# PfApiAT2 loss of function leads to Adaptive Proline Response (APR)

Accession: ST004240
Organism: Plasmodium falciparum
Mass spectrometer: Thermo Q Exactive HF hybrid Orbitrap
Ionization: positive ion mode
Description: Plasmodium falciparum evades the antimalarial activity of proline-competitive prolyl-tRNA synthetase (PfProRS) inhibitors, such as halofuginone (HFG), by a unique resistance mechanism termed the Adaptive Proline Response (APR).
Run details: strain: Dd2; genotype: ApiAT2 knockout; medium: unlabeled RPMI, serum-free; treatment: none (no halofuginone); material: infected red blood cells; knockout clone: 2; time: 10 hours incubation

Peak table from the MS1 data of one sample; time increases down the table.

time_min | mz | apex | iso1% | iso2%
11.23 | 184.061 | 6.2e5 | - | -
11.23 | 184.058 | 2.7e5 | - | -
11.23 | 187.218 | 3.2e5 | - | -
11.24 | 214.079 | 4.0e5 | - | -
11.24 | 214.081 | 3.4e5 | - | -
11.24 | 203.047 | 3.3e5 | - | -
11.24 | 104.107 | 7.6e5 | - | -
11.26 | 184.065 | 2.1e6 | - | -
11.26 | 186.213 | 6.4e5 | - | -
11.27 | 389.120 | 2.5e6 | - | -
11.27 | 186.077 | 2.0e6 | - | -
11.27 | 112.112 | 1.9e6 | - | -
11.27 | 184.087 | 4.1e5 | - | -
11.28 | 368.142 | 7.3e5 | 22 | -
11.28 | 86.096 | 2.4e5 | - | -
11.28 | 550.205 | 2.4e5 | - | -
11.28 | 185.070 | 9.5e5 | - | -
11.28 | 222.029 | 8.4e5 | - | -
11.28 | 207.058 | 7.1e5 | - | -
11.28 | 146.159 | 6.5e5 | - | -
11.28 | 390.124 | 3.4e5 | - | -
11.28 | 212.052 | 2.4e5 | - | -
11.29 | 329.230 | 8.2e5 | - | -
11.29 | 228.037 | 5.1e5 | - | -
11.30 | 186.214 | 5.5e5 | - | -
11.30 | 146.982 | 5.4e5 | - | -
11.30 | 283.997 | 2.6e5 | - | -
11.30 | 572.186 | 3.6e5 | - | -
11.30 | 187.218 | 2.9e5 | - | -
11.31 | 268.025 | 3.0e5 | - | -
11.32 | 298.187 | 2.4e5 | - | -
11.33 | 72.081 | 2.1e6 | - | -
11.34 | 184.080 | 1.3e6 | - | -
11.34 | 186.213 | 5.4e5 | - | -
11.34 | 216.096 | 2.5e5 | - | -
11.34 | 184.090 | 2.4e5 | - | -
11.35 | 146.159 | 5.8e5 | - | -
11.35 | 214.079 | 3.5e5 | - | -
11.36 | 118.086 | 1.3e6 | - | -
11.37 | 186.213 | 5.2e5 | - | -
11.40 | 129.102 | 9.2e5 | - | -
11.40 | 186.213 | 5.5e5 | - | -
11.40 | 146.159 | 5.4e5 | - | -
11.41 | 214.079 | 3.6e5 | - | -
11.41 | 214.099 | 3.2e5 | - | -
11.42 | 216.093 | 2.5e5 | - | -
11.43 | 72.081 | 1.9e6 | - | -
11.43 | 185.071 | 5.4e5 | - | -
11.43 | 186.233 | 2.4e5 | - | -
11.43 | 112.112 | 1.6e6 | - | -
11.44 | 187.218 | 2.8e5 | - | -
11.44 | 146.159 | 5.9e5 | - | -
11.44 | 186.213 | 5.7e5 | - | -
11.47 | 130.086 | 1.2e6 | 9 | -
11.47 | 186.230 | 5.7e5 | - | -
11.47 | 211.141 | 2.4e5 | - | -
11.48 | 187.218 | 3.4e5 | - | -
11.49 | 214.100 | 3.7e5 | - | -
11.50 | 161.165 | 5.8e5 | - | -
11.51 | 214.647 | 6.8e5 | - | -
11.52 | 72.081 | 1.7e6 | - | -
11.52 | 124.087 | 4.8e5 | - | -
11.52 | 83.060 | 3.6e5 | - | -
11.52 | 187.218 | 2.6e5 | - | -
11.54 | 118.086 | 1.3e6 | 8 | -
11.54 | 125.986 | 1.2e6 | - | -
11.55 | 422.128 | 3.6e5 | - | -
11.55 | 112.112 | 1.6e6 | - | -
11.55 | 118.086 | 1.4e6 | - | -
11.55 | 184.066 | 3.9e5 | - | -
11.55 | 214.081 | 3.6e5 | - | -
11.56 | 72.081 | 2.1e6 | - | -
11.56 | 146.159 | 5.5e5 | - | -
11.57 | 187.218 | 3.0e5 | - | -
11.58 | 72.081 | 1.7e6 | - | -
11.58 | 146.159 | 5.3e5 | - | -
11.58 | 215.088 | 3.0e5 | - | -
11.59 | 118.086 | 1.4e6 | - | -
11.61 | 84.960 | 4.4e5 | - | -
11.61 | 125.986 | 1.1e6 | - | -
11.61 | 214.081 | 3.7e5 | - | -
11.61 | 184.067 | 2.7e5 | - | -
11.61 | 186.213 | 5.6e5 | - | -
11.62 | 179.630 | 2.1e6 | - | -
11.63 | 118.086 | 1.4e6 | - | -
11.63 | 252.162 | 1.4e6 | 29 | -
11.63 | 214.079 | 4.3e5 | - | -
11.64 | 72.081 | 1.7e6 | - | -
11.64 | 112.112 | 1.4e6 | - | -
11.64 | 214.099 | 3.6e5 | - | -
11.65 | 163.133 | 1.4e6 | - | -
11.66 | 72.081 | 1.6e6 | - | -
11.66 | 118.086 | 1.5e6 | - | -
11.67 | 186.214 | 5.9e5 | - | -
11.67 | 146.159 | 5.3e5 | - | -
11.67 | 146.160 | 4.6e5 | - | -
11.67 | 187.218 | 3.1e5 | - | -
11.69 | 72.081 | 1.6e6 | - | -
11.69 | 186.213 | 6.2e5 | - | -
11.69 | 229.154 | 2.9e5 | - | -
11.70 | 215.088 | 2.7e5 | - | -
11.70 | 83.060 | 4.0e5 | - | -
11.71 | 118.086 | 1.5e6 | - | -
11.71 | 124.087 | 4.8e5 | - | -
11.71 | 489.114 | 9.4e5 | - | -
11.72 | 84.960 | 5.2e5 | - | -
11.74 | 72.081 | 1.7e6 | - | -
11.74 | 118.086 | 1.4e6 | - | -
11.74 | 124.087 | 5.0e5 | - | -
11.74 | 187.218 | 3.1e5 | - | -
11.75 | 186.213 | 5.7e5 | - | -
11.77 | 112.112 | 1.4e6 | - | -
11.77 | 146.159 | 4.9e5 | - | -
11.79 | 104.107 | 7.9e5 | - | -
11.80 | 112.112 | 1.3e6 | - | -
11.82 | 186.214 | 5.6e5 | - | -
11.82 | 146.160 | 4.5e5 | - | -
11.83 | 118.086 | 1.6e6 | - | -
11.83 | 163.133 | 1.6e6 | - | -
11.83 | 125.986 | 1.1e6 | - | -
11.83 | 215.088 | 3.1e5 | - | -
11.84 | 186.213 | 6.3e5 | - | -
11.84 | 124.087 | 4.8e5 | - | -
11.86 | 163.133 | 1.4e6 | - | -
11.87 | 187.218 | 2.7e5 | - | -
11.87 | 112.112 | 1.2e6 | - | -
11.89 | 163.133 | 1.5e6 | - | -
11.90 | 72.081 | 2.0e6 | - | -
11.90 | 118.086 | 1.7e6 | - | -
11.90 | 196.169 | 1.4e6 | - | -
11.90 | 125.986 | 1.3e6 | - | -
11.90 | 146.159 | 5.4e5 | - | -
11.90 | 116.071 | 5.1e5 | - | -
11.90 | 107.070 | 4.1e5 | - | -
11.90 | 187.218 | 2.9e5 | - | -
11.91 | 112.112 | 1.3e6 | - | -
11.95 | 186.213 | 5.4e5 | - | -
11.95 | 146.159 | 4.3e5 | - | -
11.97 | 146.154 | 2.7e5 | - | -
12.00 | 146.154 | 2.5e5 | - | -
12.02 | 216.096 | 2.7e5 | - | -
12.03 | 72.081 | 1.4e6 | - | -
12.03 | 187.218 | 2.6e5 | - | -
12.05 | 473.119 | 1.7e6 | 16 | -
12.05 | 187.218 | 2.9e5 | - | -
12.05 | 112.112 | 1.1e6 | - | -
12.05 | 344.065 | 3.8e5 | 14 | -
12.06 | 112.051 | 3.7e5 | - | -
12.07 | 187.218 | 2.9e5 | 23 | -
12.08 | 215.088 | 2.6e5 | - | -
12.08 | 186.213 | 5.6e5 | - | -
12.10 | 72.081 | 1.3e6 | - | -
12.10 | 112.112 | 1.0e6 | - | -
12.10 | 118.123 | 2.5e5 | - | -
12.11 | 198.185 | 2.5e6 | - | -
12.11 | 124.087 | 5.3e5 | 7 | -
12.11 | 187.218 | 2.5e5 | - | -
12.12 | 146.159 | 4.0e5 | - | -
12.12 | 125.986 | 1.1e6 | - | -
12.12 | 187.218 | 2.6e5 | - | -
12.14 | 215.088 | 2.8e5 | - | -
12.14 | 186.230 | 5.4e5 | - | -
12.15 | 118.086 | 1.5e6 | - | -
12.15 | 107.070 | 3.7e5 | - | -
12.15 | 72.081 | 1.4e6 | - | -
12.17 | 72.081 | 1.2e6 | - | -
12.19 | 187.218 | 2.4e5 | - | -
12.19 | 72.081 | 1.2e6 | - | -
12.19 | 125.986 | 1.1e6 | 5 | -
12.20 | 72.081 | 1.2e6 | - | -
12.20 | 112.112 | 1.0e6 | - | -
12.20 | 186.213 | 5.1e5 | - | -
12.20 | 124.087 | 4.0e5 | - | -
12.22 | 187.218 | 2.5e5 | - | -
12.23 | 72.081 | 1.3e6 | - | -
12.23 | 141.958 | 1.5e6 | - | -
12.23 | 118.086 | 1.3e6 | - | -
12.23 | 159.030 | 5.5e5 | - | -
12.23 | 184.986 | 2.7e5 | - | -
12.24 | 75.100 | 3.5e5 | - | -
12.27 | 72.081 | 1.3e6 | - | -
12.27 | 124.087 | 4.7e5 | 7 | -
12.28 | 186.213 | 5.8e5 | - | -
12.28 | 187.218 | 2.7e5 | - | -
12.31 | 118.086 | 1.4e6 | - | -
12.32 | 125.986 | 1.0e6 | - | -
12.32 | 187.218 | 2.9e5 | - | -
12.33 | 131.118 | 2.6e5 | - | -
12.33 | 118.086 | 1.4e6 | - | -
12.34 | 146.159 | 3.2e5 | - | -
12.35 | 72.081 | 1.1e6 | - | -
12.36 | 187.218 | 2.7e5 | - | -
12.37 | 125.986 | 1.1e6 | - | -
12.38 | 72.081 | 1.1e6 | - | -
12.38 | 146.159 | 3.7e5 | - | -
12.39 | 116.071 | 3.0e5 | - | -
12.40 | 186.230 | 5.8e5 | - | -
12.40 | 102.128 | 5.4e5 | - | -
12.41 | 125.986 | 1.0e6 | - | -
12.42 | 141.958 | 1.3e6 | - | -
12.42 | 187.218 | 2.4e5 | - | -
12.44 | 141.958 | 1.3e6 | 4 | -
12.44 | 72.081 | 1.3e6 | - | -
12.44 | 114.092 | 4.0e5 | - | -
12.44 | 186.213 | 5.8e5 | - | -
12.44 | 215.088 | 2.8e5 | - | -
12.45 | 131.162 | 7.2e5 | - | -
12.45 | 72.081 | 1.1e6 | - | -
12.45 | 187.218 | 2.9e5 | - | -
12.46 | 124.087 | 4.2e5 | - | -
12.49 | 124.087 | 4.6e5 | - | -
12.49 | 118.086 | 1.4e6 | - | -
12.49 | 125.986 | 1.1e6 | - | -
12.49 | 112.112 | 1.0e6 | - | -
12.49 | 186.214 | 6.3e5 | - | -
12.49 | 146.159 | 3.8e5 | - | -
12.49 | 75.100 | 3.4e5 | - | -
12.49 | 187.218 | 2.9e5 | - | -
12.52 | 112.112 | 8.6e5 | - | -
12.52 | 187.218 | 2.5e5 | - | -
12.53 | 72.081 | 1.2e6 | - | -
12.53 | 83.060 | 3.9e5 | - | -
12.54 | 141.958 | 1.6e6 | 3 | -
12.55 | 159.969 | 6.8e5 | - | -
12.55 | 187.218 | 2.6e5 | - | -
12.55 | 146.154 | 2.5e5 | - | -
12.56 | 141.958 | 1.6e6 | - | -
12.57 | 72.081 | 1.1e6 | - | -
12.58 | 186.213 | 5.1e5 | - | -
12.59 | 72.081 | 1.1e6 | - | -
12.59 | 160.023 | 3.8e5 | - | -
12.60 | 215.088 | 2.8e5 | - | -
12.60 | 187.218 | 2.9e5 | - | -
12.61 | 186.213 | 5.2e5 | - | -
12.63 | 125.986 | 1.0e6 | - | -
12.63 | 118.086 | 1.3e6 | - | -
12.65 | 112.112 | 9.5e5 | - | -
12.65 | 214.100 | 4.1e5 | - | -
12.65 | 163.133 | 1.6e6 | - | -
12.68 | 186.215 | 4.9e5 | - | -
12.68 | 125.986 | 9.5e5 | - | -
12.69 | 187.218 | 2.6e5 | - | -
12.70 | 163.133 | 1.5e6 | - | -
12.70 | 72.081 | 1.1e6 | - | -
12.71 | 187.218 | 2.7e5 | - | -
12.72 | 186.213 | 5.0e5 | - | -
12.73 | 72.081 | 1.1e6 | - | -
12.73 | 124.087 | 4.4e5 | - | -
12.73 | 187.218 | 3.4e5 | - | -
12.77 | 125.986 | 1.1e6 | - | -
12.77 | 760.422 | 1.1e6 | 69 | -
12.77 | 760.533 | 9.3e5 | - | -
12.77 | 186.215 | 5.8e5 | - | -
12.77 | 186.213 | 5.7e5 | - | -
12.77 | 760.199 | 3.5e5 | - | -
12.77 | 760.867 | 3.1e5 | - | -
12.77 | 187.218 | 3.0e5 | - | -
12.78 | 214.079 | 4.2e5 | - | -
12.78 | 684.380 | 2.8e5 | - | -
12.79 | 72.081 | 9.0e5 | - | -
12.79 | 214.079 | 4.2e5 | - | -
12.79 | 684.681 | 3.3e5 | - | -
12.79 | 684.581 | 3.8e5 | - | -
12.80 | 186.218 | 1.0e6 | - | -
12.80 | 760.311 | 7.1e5 | 113 | -
12.80 | 684.480 | 4.1e5 | - | -
12.81 | 125.986 | 1.1e6 | - | -
12.81 | 116.071 | 3.7e5 | - | -
12.82 | 163.133 | 1.7e6 | - | -
12.82 | 187.218 | 2.7e5 | - | -
12.82 | 72.081 | 9.2e5 | - | -
12.82 | 186.230 | 5.0e5 | - | -
12.82 | 684.781 | 3.4e5 | - | -
12.83 | 118.086 | 1.2e6 | - | -
12.85 | 125.986 | 9.4e5 | - | -
12.86 | 72.081 | 9.4e5 | - | -
12.87 | 187.218 | 2.4e5 | - | -
12.88 | 141.958 | 1.3e6 | - | -
12.88 | 118.086 | 1.2e6 | - | -
12.90 | 187.218 | 2.8e5 | - | -
12.90 | 72.081 | 9.7e5 | - | -
12.90 | 186.213 | 5.4e5 | - | -
12.91 | 186.213 | 5.4e5 | - | -
12.91 | 187.218 | 2.7e5 | - | -
12.94 | 72.081 | 9.8e5 | - | -
12.94 | 163.133 | 1.6e6 | - | -
12.95 | 118.087 | 1.2e6 | - | -
12.95 | 125.986 | 1.1e6 | 5 | -
12.95 | 124.087 | 3.5e5 | - | -
12.95 | 112.112 | 8.8e5 | - | -
12.99 | 186.213 | 5.2e5 | - | -
12.99 | 163.133 | 1.6e6 | - | -
12.99 | 112.112 | 8.4e5 | - | -
13.01 | 118.086 | 1.3e6 | - | -
13.01 | 124.087 | 3.2e5 | - | -
13.04 | 214.081 | 3.7e5 | - | -
13.04 | 124.087 | 3.2e5 | - | -
13.04 | 187.218 | 3.0e5 | - | -
13.05 | 118.086 | 1.2e6 | - | -
13.05 | 125.986 | 1.1e6 | - | -
13.07 | 112.112 | 7.7e5 | - | -
13.07 | 124.087 | 3.4e5 | - | -
13.08 | 118.086 | 1.2e6 | - | -
13.08 | 75.100 | 3.0e5 | - | -
13.10 | 112.112 | 8.5e5 | - | -
13.12 | 186.230 | 6.5e5 | - | -
13.12 | 112.112 | 7.6e5 | - | -
13.13 | 72.081 | 1.1e6 | - | -
13.13 | 187.218 | 3.1e5 | - | -
13.14 | 186.213 | 5.7e5 | - | -
13.14 | 146.160 | 2.8e5 | - | -
13.14 | 215.088 | 2.7e5 | - | -
13.16 | 118.086 | 1.3e6 | - | -
13.16 | 72.081 | 1.0e6 | - | -
13.18 | 186.214 | 5.7e5 | - | -
13.23 | 72.081 | 1.1e6 | - | -
13.23 | 141.958 | 1.3e6 | 5 | -
13.23 | 118.086 | 1.3e6 | - | -
13.24 | 112.112 | 7.9e5 | - | -
13.24 | 216.096 | 2.7e5 | - | -
13.25 | 187.218 | 2.7e5 | - | -
13.26 | 112.112 | 8.0e5 | - | -
13.27 | 187.218 | 2.6e5 | - | -
13.30 | 125.986 | 9.8e5 | - | -
13.30 | 124.087 | 3.5e5 | - | -
13.31 | 147.169 | 2.4e6 | - | -
13.31 | 118.086 | 1.2e6 | - | -
13.31 | 163.133 | 1.7e6 | - | -
13.32 | 125.986 | 8.7e5 | - | -
13.32 | 186.214 | 5.6e5 | - | -
13.33 | 187.218 | 3.3e5 | - | -
13.34 | 280.187 | 4.8e5 | - | -
13.35 | 186.213 | 6.3e5 | - | -
13.35 | 146.159 | 3.1e5 | - | -
13.36 | 146.154 | 2.4e5 | - | -
13.36 | 279.685 | 1.2e6 | - | -
13.36 | 72.081 | 8.8e5 | - | -
13.36 | 112.112 | 7.5e5 | - | -
13.39 | 187.218 | 2.7e5 | - | -
13.39 | 147.169 | 2.1e6 | - | -
13.41 | 112.112 | 7.8e5 | - | -
13.42 | 187.218 | 2.9e5 | - | -
13.43 | 202.216 | 2.5e6 | - | -
13.43 | 125.986 | 1.1e6 | 5 | -
13.43 | 72.081 | 1.0e6 | - | -
13.43 | 107.070 | 3.8e5 | - | -
13.44 | 118.065 | 7.0e5 | - | -
13.44 | 124.087 | 3.8e5 | - | -
13.45 | 187.218 | 2.7e5 | - | -
13.46 | 72.081 | 9.2e5 | - | -
13.47 | 187.218 | 2.9e5 | - | -
13.47 | 188.228 | 7.3e5 | - | -
13.47 | 124.087 | 3.4e5 | - | -
13.47 | 146.159 | 2.5e5 | - | -
13.48 | 112.112 | 7.3e5 | - | -
13.49 | 187.218 | 3.6e5 | - | -
13.49 | 215.088 | 2.9e5 | - | -
13.50 | 186.215 | 5.6e5 | - | -
13.50 | 84.960 | 4.4e5 | - | -
13.50 | 112.112 | 7.6e5 | - | -
13.52 | 158.154 | 5.5e5 | - | -
13.54 | 124.087 | 3.6e5 | - | -
13.54 | 200.201 | 3.6e5 | - | -
13.55 | 149.023 | 4.3e5 | - | -
13.58 | 186.213 | 5.7e5 | - | -
13.58 | 141.958 | 1.2e6 | - | -
13.58 | 72.081 | 8.7e5 | - | -
13.59 | 187.218 | 2.9e5 | - | -
13.60 | 72.081 | 7.7e5 | - | -
13.63 | 187.218 | 3.1e5 | - | -
13.65 | 214.079 | 3.7e5 | - | -
13.65 | 186.213 | 6.1e5 | - | -
13.65 | 214.098 | 3.4e5 | - | -
13.66 | 72.081 | 7.8e5 | - | -
13.66 | 216.096 | 2.7e5 | - | -
13.67 | 163.133 | 1.7e6 | 11 | -
13.67 | 141.958 | 1.2e6 | 5 | -
13.67 | 217.107 | 7.1e5 | - | -
13.67 | 118.065 | 7.1e5 | - | -
13.67 | 112.112 | 6.6e5 | - | -
13.67 | 249.184 | 3.2e5 | - | -
13.67 | 146.159 | 2.4e5 | - | -
13.67 | 124.087 | 3.5e5 | - | -
13.69 | 83.060 | 3.9e5 | - | -
13.69 | 124.087 | 3.0e5 | - | -
13.69 | 187.218 | 2.7e5 | - | -
13.69 | 146.154 | 2.6e5 | - | -
13.72 | 125.986 | 9.8e5 | - | -
13.73 | 72.081 | 8.2e5 | - | -
13.73 | 187.218 | 3.3e5 | - | -
13.74 | 112.112 | 6.7e5 | - | -
13.75 | 215.088 | 2.8e5 | - | -
13.77 | 131.163 | 5.9e5 | - | -
13.78 | 186.213 | 6.5e5 | - | -
13.78 | 102.128 | 5.0e5 | - | -
13.78 | 146.159 | 2.6e5 | - | -
13.80 | 129.139 | 2.8e6 | - | -
13.80 | 187.218 | 3.0e5 | - | -
13.81 | 203.223 | 1.8e6 | 12 | -
13.82 | 118.086 | 1.1e6 | - | -
